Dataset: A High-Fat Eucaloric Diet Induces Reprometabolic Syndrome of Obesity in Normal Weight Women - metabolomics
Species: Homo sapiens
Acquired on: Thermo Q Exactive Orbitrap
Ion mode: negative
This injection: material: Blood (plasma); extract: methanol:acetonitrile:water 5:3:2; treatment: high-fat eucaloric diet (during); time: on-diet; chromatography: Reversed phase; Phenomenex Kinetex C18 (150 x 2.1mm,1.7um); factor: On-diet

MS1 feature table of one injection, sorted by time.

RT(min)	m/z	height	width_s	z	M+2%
1.91	99.007	4.5e4	16	-	-
1.92	353.201	4.1e5	2	1	-
1.92	435.203	2.3e5	2	-	-
1.92	144.922	1.9e5	12	-	-
1.92	526.316	1.4e5	7	-	-
1.92	512.300	1.1e5	6	-	-
1.92	103.039	7.1e4	34	-	-
1.92	255.067	6.3e4	1	-	-
1.92	584.358	6.0e4	6	-	-
1.92	172.040	3.0e5	3	-	-
1.92	138.019	2.8e5	6	-	-
1.92	452.279	2.5e5	5	-	-
1.92	253.093	2.2e5	5	-	-
1.92	397.227	2.1e5	2	-	-
1.92	241.039	9.6e4	3	-	-
1.92	305.161	6.6e4	3	-	-
1.92	217.025	6.3e4	1	-	-
1.92	184.949	6.0e4	5	-	-
1.92	857.518	4.5e4	5	-	-
1.93	323.190	1.2e5	2	-	-
1.93	441.253	9.0e4	2	-	-
1.93	155.070	8.7e4	12	-	-
1.93	305.033	8.1e4	6	-	-
1.93	291.145	5.2e4	2	-	-
1.93	329.197	5.1e4	4	-	-
1.93	190.954	4.5e4	2	-	-
1.93	161.913	3.9e4	2	-	-
1.93	313.115	2.2e5	5	-	-
1.93	305.216	1.6e5	3	-	-
1.93	542.337	1.6e5	7	-	-
1.93	449.255	1.2e5	5	-	-
1.93	156.066	1.2e5	4	-	-
1.93	393.172	7.2e4	2	-	-
1.93	842.553	6.3e4	5	-	-
1.93	609.323	6.1e4	6	-	-
1.93	183.012	6.0e4	3	-	-
1.93	409.236	4.8e4	4	-	-
1.94	568.363	4.5e5	16	1	-
1.94	165.091	3.7e5	5	1	-
1.94	556.326	3.6e5	6	1	-
